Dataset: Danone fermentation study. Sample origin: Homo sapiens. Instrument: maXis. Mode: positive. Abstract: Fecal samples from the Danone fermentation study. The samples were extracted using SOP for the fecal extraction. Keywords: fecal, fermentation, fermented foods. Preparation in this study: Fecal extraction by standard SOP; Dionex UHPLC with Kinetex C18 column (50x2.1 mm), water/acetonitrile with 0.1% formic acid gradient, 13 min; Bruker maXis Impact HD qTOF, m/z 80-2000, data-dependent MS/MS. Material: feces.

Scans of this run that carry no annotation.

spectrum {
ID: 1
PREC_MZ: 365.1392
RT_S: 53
365.1357:100
348.1010:2
323.0487:2
302.7053:2
299.1252:2
284.0693:1
282.0054:2
257.0896:2
231.1071:1
226.9743:2
212.0970:1
201.0963:2
196.0575:1
194.0555:2
183.0962:4
151.0420:2
150.0195:2
125.0222:2
}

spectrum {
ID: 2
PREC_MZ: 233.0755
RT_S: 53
218.0645:47
215.0543:54
215.0264:29
214.0791:29
211.9356:43
197.0115:71
194.0377:31
185.0447:38
160.9930:32
159.1196:44
158.0169:38
155.0696:28
149.0751:25
140.0775:32
139.1221:43
129.0517:50
105.0352:100
92.9436:41
}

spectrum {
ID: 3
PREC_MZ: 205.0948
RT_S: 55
203.0521:8
201.9336:7
197.0685:23
196.0765:8
188.0716:100
187.0090:6
173.0586:9
169.1924:6
156.1165:6
153.0622:10
150.9928:7
146.0601:18
142.0898:9
142.0670:6
130.0626:7
118.0659:9
105.0332:22
99.0229:6
}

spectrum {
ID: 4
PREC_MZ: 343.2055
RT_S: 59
341.1885:3
303.0884:3
297.0405:3
285.1386:4
283.0214:3
271.0531:3
259.0945:4
253.0512:3
242.0719:2
198.1204:2
185.1057:3
184.1025:8
183.1005:100
181.0845:6
165.0773:4
164.0776:13
163.0761:81
105.0337:15
}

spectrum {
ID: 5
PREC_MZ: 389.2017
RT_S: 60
389.2043:100
387.1977:6
375.0706:5
371.1948:10
371.0838:6
369.0445:9
338.1239:5
322.0787:6
290.0779:6
267.0648:5
257.0841:9
227.0733:6
215.0198:6
211.1181:5
194.9725:5
162.0577:6
148.0780:6
147.0677:6
}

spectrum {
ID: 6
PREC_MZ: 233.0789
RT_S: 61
233.0775:100
218.8705:6
216.8972:4
215.0163:12
209.0749:5
205.0901:4
193.0015:6
190.9605:4
189.0427:6
173.0866:6
171.0330:4
168.0889:4
155.9882:5
144.9994:4
139.0696:5
122.0662:6
118.0669:5
105.0302:20
}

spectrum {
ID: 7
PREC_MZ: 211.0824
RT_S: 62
205.0651:3
196.0581:3
167.0570:3
164.0524:3
162.2058:3
158.9928:3
151.0356:4
150.0624:7
149.0602:100
138.0540:4
121.1021:4
106.0378:11
105.0319:22
100.0740:4
97.0468:5
89.0550:3
}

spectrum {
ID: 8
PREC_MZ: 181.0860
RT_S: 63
181.0834:100
177.9776:8
171.0873:22
167.0630:10
166.0581:11
166.0238:12
165.0898:8
163.0914:12
159.9727:33
159.0369:9
147.0455:15
141.9586:35
138.0428:12
113.9627:9
111.9705:9
105.0331:7
97.9682:48
}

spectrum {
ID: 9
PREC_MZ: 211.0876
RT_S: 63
211.0839:23
199.1157:4
196.0618:3
193.0485:6
166.0840:4
154.0625:4
150.0625:14
149.0614:100
149.0352:3
140.0316:4
125.0958:4
124.0862:4
105.0330:46
98.9765:4
85.0291:5
78.0416:5
}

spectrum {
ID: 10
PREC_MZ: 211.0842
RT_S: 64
211.0874:32
196.0743:8
195.1006:6
193.1385:8
189.0992:6
187.2426:9
184.0595:6
182.1183:6
160.9900:8
149.0603:100
143.9933:7
140.0370:7
139.0351:7
137.0970:6
136.0378:6
125.0625:8
124.0872:6
105.0352:33
}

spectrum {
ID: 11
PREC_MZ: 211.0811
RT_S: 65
211.0831:50
205.0399:5
201.0285:9
196.0620:13
192.0978:7
188.0684:7
181.0412:7
167.9562:11
166.0622:6
155.0663:6
154.0652:8
150.0642:12
149.0934:5
149.0590:100
143.0698:6
138.0678:6
125.9865:6
105.0323:43
}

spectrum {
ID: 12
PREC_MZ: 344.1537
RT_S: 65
273.0663:2
236.1540:3
233.0833:6
207.1139:3
201.0159:3
183.0997:4
183.0707:3
165.0826:4
164.0790:12
163.0768:100
163.0470:3
158.0883:2
143.0761:3
127.0834:2
114.0925:3
106.0350:6
105.0330:34
89.0392:3
}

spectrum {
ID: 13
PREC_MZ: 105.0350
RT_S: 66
105.0328:100
95.0551:13
}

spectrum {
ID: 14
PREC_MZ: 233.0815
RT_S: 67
233.0778:100
218.0737:6
215.0888:2
215.0215:6
209.0724:4
200.1061:3
197.0103:2
187.0277:2
179.0620:4
168.9442:2
161.0546:2
160.9993:3
158.0173:5
153.9944:3
140.0741:3
111.0746:2
105.0327:12
85.0653:3
}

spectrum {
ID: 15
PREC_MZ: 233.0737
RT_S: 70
223.0195:26
219.0369:28
215.0196:33
212.0665:25
211.9454:25
209.0668:100
195.0986:40
192.9835:27
189.0804:21
188.0496:23
179.0691:25
175.0303:30
174.0816:29
171.0772:25
168.0215:23
151.0380:24
147.0318:31
105.0298:55
}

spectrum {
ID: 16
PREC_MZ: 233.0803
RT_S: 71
233.0786:100
223.0602:6
223.0050:4
215.1196:3
215.0228:15
209.0616:11
202.0805:2
200.0287:4
198.1221:3
188.0686:2
187.1073:3
178.9985:4
178.9633:2
153.0419:3
150.0622:4
127.0045:4
125.0222:2
105.0351:7
}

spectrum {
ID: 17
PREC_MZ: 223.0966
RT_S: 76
223.0970:100
213.9776:8
209.0227:5
208.9029:6
207.0969:10
205.0856:14
199.0240:5
195.0470:11
184.0756:9
180.0741:8
172.9513:11
170.9795:6
142.0683:9
135.0121:6
118.9259:5
111.0115:9
105.0357:5
100.9936:6
}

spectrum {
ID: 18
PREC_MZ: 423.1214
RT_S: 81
387.1098:3
292.0849:9
291.0887:100
273.0756:5
235.0456:4
228.0913:5
225.1330:4
223.0849:4
181.0755:3
165.0580:10
161.0580:3
158.0164:3
150.9843:5
149.0585:6
139.0384:68
124.0496:4
123.0445:20
83.0827:6
}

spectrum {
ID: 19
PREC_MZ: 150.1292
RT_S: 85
150.1278:44
132.0016:17
126.9735:11
122.0216:10
119.0855:26
106.0362:50
105.0318:100
98.0118:15
91.0520:16
}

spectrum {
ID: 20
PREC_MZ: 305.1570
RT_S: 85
305.1587:100
303.1147:5
294.7862:6
294.0787:8
269.1508:5
265.0429:5
261.1648:5
261.0656:10
258.1270:5
257.0578:6
229.1897:5
216.0698:8
209.0496:5
174.0527:6
164.0476:6
143.1133:5
139.0422:5
126.0890:6
}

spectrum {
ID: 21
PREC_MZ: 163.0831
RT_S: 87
160.0760:17
149.0882:15
140.0443:18
139.0529:14
135.0858:20
131.0378:16
122.9366:11
107.0260:16
105.0335:100
84.9608:9
81.0320:10
}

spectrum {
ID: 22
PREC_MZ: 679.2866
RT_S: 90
464.6632:2
367.1420:3
366.1358:30
366.0962:3
365.1365:100
340.1122:3
338.1111:12
337.1039:51
}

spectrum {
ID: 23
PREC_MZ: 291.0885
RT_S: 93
291.0896:97
289.1699:11
273.0818:10
249.0728:13
240.0486:14
207.0654:29
181.0552:15
169.0553:14
165.0577:32
161.0578:18
149.0598:11
147.0456:20
139.0394:100
138.0652:9
127.0414:9
123.0437:97
119.0467:12
105.0349:11
}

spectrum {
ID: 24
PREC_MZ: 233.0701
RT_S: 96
230.0837:25
216.1056:23
215.0222:26
211.9393:19
209.0429:28
197.0102:47
187.0274:21
178.9985:14
160.9900:18
160.0795:23
143.0472:30
133.0774:17
107.0072:20
105.0355:100
}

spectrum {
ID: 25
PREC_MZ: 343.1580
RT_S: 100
323.1064:3
304.0663:2
296.1422:3
249.0400:3
239.0555:2
234.0761:3
212.0374:2
205.0471:2
197.0135:2
186.1154:2
181.0549:2
167.0601:2
165.0781:3
164.0815:7
164.0178:2
163.0761:100
105.0343:19
}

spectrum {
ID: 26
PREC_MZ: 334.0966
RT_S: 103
334.0930:4
332.1394:2
317.1200:3
287.1002:2
264.0892:3
245.0661:3
227.2030:3
214.0932:2
193.0201:3
167.0675:4
150.0631:23
149.0595:100
148.9975:2
123.1159:3
123.0444:2
106.0348:2
105.0335:9
96.0810:3
}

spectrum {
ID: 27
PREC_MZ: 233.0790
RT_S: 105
233.0771:100
219.0157:7
211.0439:4
209.0677:5
192.0752:4
188.0371:5
187.0597:4
187.0355:5
178.9963:4
173.0147:4
168.0506:5
165.9940:4
162.9758:4
143.9298:3
105.0324:11
101.0462:3
92.9665:3
85.0651:5
}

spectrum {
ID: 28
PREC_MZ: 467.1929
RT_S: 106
467.1919:100
465.2032:11
465.1093:6
464.7318:6
391.0963:7
389.0788:10
359.1223:7
349.0765:6
298.8317:6
297.1038:5
287.1234:7
280.1287:5
244.1352:6
217.0921:6
192.1017:6
179.0161:5
167.0813:6
149.0601:6
}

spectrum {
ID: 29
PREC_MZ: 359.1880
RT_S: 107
357.1979:11
357.1762:11
357.1295:12
286.9034:8
283.0561:27
253.1309:10
235.0482:9
233.0454:10
208.9164:8
200.1021:15
191.0331:10
181.0599:10
164.0831:11
163.0767:100
163.0403:9
135.0447:13
126.9819:8
105.0338:20
}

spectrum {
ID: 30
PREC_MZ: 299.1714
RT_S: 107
299.1714:100
283.1730:35
280.0997:7
263.0929:7
257.0127:6
241.9856:6
240.1153:9
219.0198:7
202.9950:7
199.1225:6
197.1287:7
185.0799:12
157.0684:6
149.0594:6
113.0081:6
112.0784:7
89.0537:10
87.0454:7
}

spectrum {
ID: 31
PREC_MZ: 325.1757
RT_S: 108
325.1779:100
323.1616:10
323.1118:14
307.1266:8
291.0882:7
285.2795:7
277.1255:7
267.0637:10
265.0430:11
259.0349:7
255.1079:8
226.0298:7
225.1258:19
223.9762:7
208.1121:11
207.1120:40
155.1825:7
137.0259:16
}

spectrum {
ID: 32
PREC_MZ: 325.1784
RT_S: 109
323.1733:41
307.0739:27
297.0500:27
283.0609:63
280.1747:40
277.0459:28
260.1255:27
223.1119:31
218.0879:27
217.0466:28
207.1154:100
191.0489:34
187.0365:34
163.0439:74
137.0257:37
107.0563:34
101.9690:27
83.0466:41
}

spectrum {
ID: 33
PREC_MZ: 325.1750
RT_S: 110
325.1772:100
323.1882:5
323.1562:5
306.0968:4
295.1302:5
280.1658:4
235.0492:4
217.0460:4
208.1117:8
207.1131:18
203.0824:7
201.1319:4
189.1010:9
159.0612:4
137.0224:8
135.0432:5
130.0858:4
83.0507:4
}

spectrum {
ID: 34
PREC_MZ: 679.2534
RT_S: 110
501.5875:2
494.9727:3
460.9558:2
455.0949:2
399.0405:3
366.1402:23
365.1350:100
365.0705:3
364.0863:2
339.1146:3
338.1118:7
337.1562:2
337.1038:45
337.0614:7
317.0118:2
283.0793:3
243.0986:5
143.0687:3
}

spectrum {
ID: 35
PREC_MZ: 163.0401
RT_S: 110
163.0392:94
145.0213:28
139.0307:33
135.0478:60
114.9922:31
105.0645:29
105.0299:100
105.0087:30
99.0427:31
89.0406:43
78.9985:30
}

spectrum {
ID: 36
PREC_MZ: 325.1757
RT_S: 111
325.1768:100
323.1603:8
306.1366:4
283.0627:7
280.1695:5
255.0679:6
227.0747:5
208.0964:6
207.1161:23
198.0898:7
197.0109:5
195.0874:4
187.0473:5
175.1202:4
156.1031:4
147.0414:4
137.0253:9
82.0638:4
}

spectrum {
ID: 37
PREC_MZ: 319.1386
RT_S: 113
319.1360:100
317.2234:9
303.1421:24
303.1096:14
301.1263:9
259.1187:14
246.1250:11
183.0677:9
158.0807:8
150.0620:14
149.0578:16
147.0887:9
145.0844:10
139.0827:9
136.9378:9
130.0817:12
107.0362:9
98.0588:9
}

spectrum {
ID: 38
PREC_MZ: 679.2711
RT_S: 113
482.2433:2
367.1433:5
366.1394:30
365.1355:100
365.0440:2
338.1085:8
337.1070:45
279.1423:2
163.0793:3
143.0680:5
}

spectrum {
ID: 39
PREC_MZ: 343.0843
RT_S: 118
341.1735:7
326.0753:7
325.0750:28
301.0822:6
297.0763:5
284.0675:6
283.0598:35
283.0283:5
265.0518:22
255.0721:13
237.0541:10
209.0704:8
185.0783:5
164.0786:6
163.0761:100
163.0378:14
137.0239:15
105.0328:14
}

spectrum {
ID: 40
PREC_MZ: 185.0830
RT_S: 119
185.0826:100
173.0679:10
170.0582:14
169.0771:11
167.0692:8
160.9707:9
156.9814:8
155.0459:11
154.0613:52
153.0537:48
153.0331:8
143.9633:8
142.0446:9
140.0596:9
139.0364:9
125.0591:24
119.9968:10
105.0735:18
}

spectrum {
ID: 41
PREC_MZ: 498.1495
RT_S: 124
498.1505:63
453.1378:5
403.0936:7
347.1303:7
317.0848:7
299.1133:11
281.1007:16
227.0909:17
209.0804:8
197.0800:7
186.0844:17
185.0811:100
170.0582:7
154.0627:12
153.0549:15
133.0495:16
125.0602:6
115.0389:10
}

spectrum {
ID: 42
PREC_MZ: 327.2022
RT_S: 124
327.1986:100
325.1732:30
325.1308:9
325.0900:9
311.1265:11
273.0565:8
268.0637:19
260.0877:9
259.0634:20
207.1101:11
191.0345:9
185.0761:8
177.1108:13
177.0145:10
154.0849:8
133.0875:54
89.0588:33
87.0428:10
}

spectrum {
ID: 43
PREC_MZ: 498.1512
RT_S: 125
498.1501:71
347.1459:6
317.1272:7
317.0877:7
299.1150:6
281.1059:22
227.0900:12
209.0822:22
197.0823:8
186.0845:12
185.0814:100
170.0552:6
155.0383:6
154.0603:10
153.0551:21
133.0494:13
125.0639:9
85.0273:5
}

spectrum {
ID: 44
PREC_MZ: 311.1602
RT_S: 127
311.1621:100
309.1821:20
309.1341:8
283.0412:4
254.1568:4
219.0543:6
209.1270:6
204.1090:5
194.1122:4
193.0975:6
185.0909:4
183.0021:5
181.0488:9
160.0819:4
149.0596:7
105.1064:4
105.0305:6
101.0574:8
}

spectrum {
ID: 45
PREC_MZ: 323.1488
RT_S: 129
321.1367:82
307.1572:75
306.1846:34
306.1016:48
303.1403:44
260.1809:32
227.0254:32
204.1041:38
199.1254:35
198.1115:100
196.0983:47
187.1211:39
184.0846:39
179.0060:32
160.1044:33
159.1170:35
145.0490:31
98.0632:49
}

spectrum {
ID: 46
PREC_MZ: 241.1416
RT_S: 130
241.1416:100
217.1324:10
205.1244:8
184.0102:7
176.0748:7
171.0121:8
169.0768:10
166.9625:14
165.0771:7
160.0968:11
158.9993:9
147.0472:8
146.9999:7
141.0573:9
126.0517:17
123.0020:10
119.0869:14
110.9753:14
}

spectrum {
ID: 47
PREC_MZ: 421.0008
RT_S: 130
420.9953:100
419.1805:18
419.0054:49
403.2082:10
358.1735:8
350.0528:9
291.0838:17
291.0563:13
283.0949:8
273.1719:8
240.9809:11
233.0753:18
223.0169:8
203.1131:11
200.0883:8
177.0576:8
139.0391:12
137.0641:14
}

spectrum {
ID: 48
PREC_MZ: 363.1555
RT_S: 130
344.1180:37
343.0820:34
327.0842:43
305.1535:28
284.0667:39
283.0615:88
267.0652:32
233.0514:30
227.0692:25
211.0743:55
206.0836:30
200.1014:36
181.0475:35
178.0705:28
163.0754:46
163.0382:100
135.0414:38
95.0848:36
}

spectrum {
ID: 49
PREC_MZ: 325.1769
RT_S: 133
323.2099:25
323.1497:48
318.1352:33
307.1797:46
305.1053:43
295.1555:25
285.0904:31
267.0831:30
263.0558:24
225.1273:100
207.1169:42
179.1195:61
175.0389:27
161.1055:34
144.0698:24
137.0234:28
126.0600:26
99.0702:24
}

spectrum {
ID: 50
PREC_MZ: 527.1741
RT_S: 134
527.1774:100
477.1476:12
467.1544:14
466.1553:15
421.9867:15
388.1644:14
339.1132:16
338.1086:54
337.1069:62
302.0786:19
301.0717:18
283.1465:11
281.1334:19
279.1173:16
273.0799:13
251.1209:13
230.1712:12
174.0587:14
}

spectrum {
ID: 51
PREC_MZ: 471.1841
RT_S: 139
471.1850:100
469.1668:6
468.1653:6
441.2204:6
376.6576:5
361.1453:6
297.0966:5
291.0443:6
283.1517:10
281.1358:7
259.0716:5
243.0938:7
234.0878:6
222.1290:5
209.0807:5
201.0547:5
181.0505:6
116.0758:6
}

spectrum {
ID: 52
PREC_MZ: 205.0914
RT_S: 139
205.0907:100
203.0763:8
191.0235:4
189.0406:4
187.0977:5
187.0297:8
185.0809:7
184.0956:9
183.0808:30
181.0653:7
179.0757:11
163.0255:5
153.9549:6
149.0930:5
125.0948:5
109.0278:6
107.0887:4
105.0387:23
}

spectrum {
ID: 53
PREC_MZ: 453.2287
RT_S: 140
453.2328:100
451.2056:23
451.1479:10
450.2671:8
435.2222:31
434.2222:8
409.1761:10
391.0857:9
310.1097:8
308.1362:8
307.2042:8
305.1729:10
299.0958:8
296.1761:12
265.1104:10
201.0187:9
181.0512:9
136.0750:11
}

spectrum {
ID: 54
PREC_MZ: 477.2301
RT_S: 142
477.2308:100
475.6513:4
475.1902:6
475.1646:7
474.1821:4
456.2004:4
431.6541:3
404.1194:3
343.1324:4
337.1063:4
301.0712:4
291.0788:5
286.0720:4
267.1574:8
231.0781:3
221.0798:4
168.0735:4
141.0276:3
}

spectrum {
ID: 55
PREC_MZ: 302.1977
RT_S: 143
302.1935:100
300.6973:14
300.2014:23
300.1767:16
284.1126:12
283.1229:21
267.1624:14
266.1736:24
202.1071:13
193.1396:67
173.0576:14
166.0596:13
160.0741:32
159.1443:13
159.0775:19
147.0580:13
123.1171:21
99.0466:17
}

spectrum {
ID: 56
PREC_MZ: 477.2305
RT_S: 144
477.2310:100
358.1578:3
339.0833:5
320.1490:4
317.1378:3
303.0733:4
273.0787:4
268.0394:3
261.0777:4
253.1094:3
251.1085:4
225.0477:4
219.1289:4
211.1096:5
170.0849:3
169.1270:5
151.0416:4
121.0797:4
}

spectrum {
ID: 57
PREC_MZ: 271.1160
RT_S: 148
271.1147:100
265.0345:7
263.1220:5
255.1642:3
249.0639:3
247.0260:18
229.0156:11
219.1063:4
215.1234:3
210.0626:5
185.0160:3
175.1121:5
172.9902:4
171.1631:4
164.9919:3
164.0673:3
149.0324:4
148.0547:3
}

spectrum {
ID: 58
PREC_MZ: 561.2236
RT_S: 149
558.2032:3
527.1603:2
515.2346:2
405.1470:4
389.1370:6
388.1354:24
387.1343:100
385.1626:3
337.1022:7
283.1048:2
250.0692:3
249.0667:40
232.0594:9
231.0564:34
214.0479:4
213.0447:27
195.0342:7
167.0709:3
}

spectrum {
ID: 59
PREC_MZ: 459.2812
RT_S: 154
459.2857:100
456.2346:8
441.1665:9
415.2520:19
353.2262:8
331.1571:9
277.0938:7
261.0761:8
251.1122:7
241.1088:10
221.1365:29
177.1138:77
173.0871:9
134.0906:13
133.0861:82
90.0614:10
89.0584:54
87.0430:9
}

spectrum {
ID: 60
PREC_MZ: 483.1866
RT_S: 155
481.2607:100
480.1801:4
337.1109:6
303.1246:11
285.1199:7
255.1017:4
253.0883:5
233.0689:4
227.0680:4
223.0906:4
207.1013:13
205.0846:10
191.0854:4
190.0653:6
187.0721:4
145.0492:5
127.0362:5
85.0274:4
}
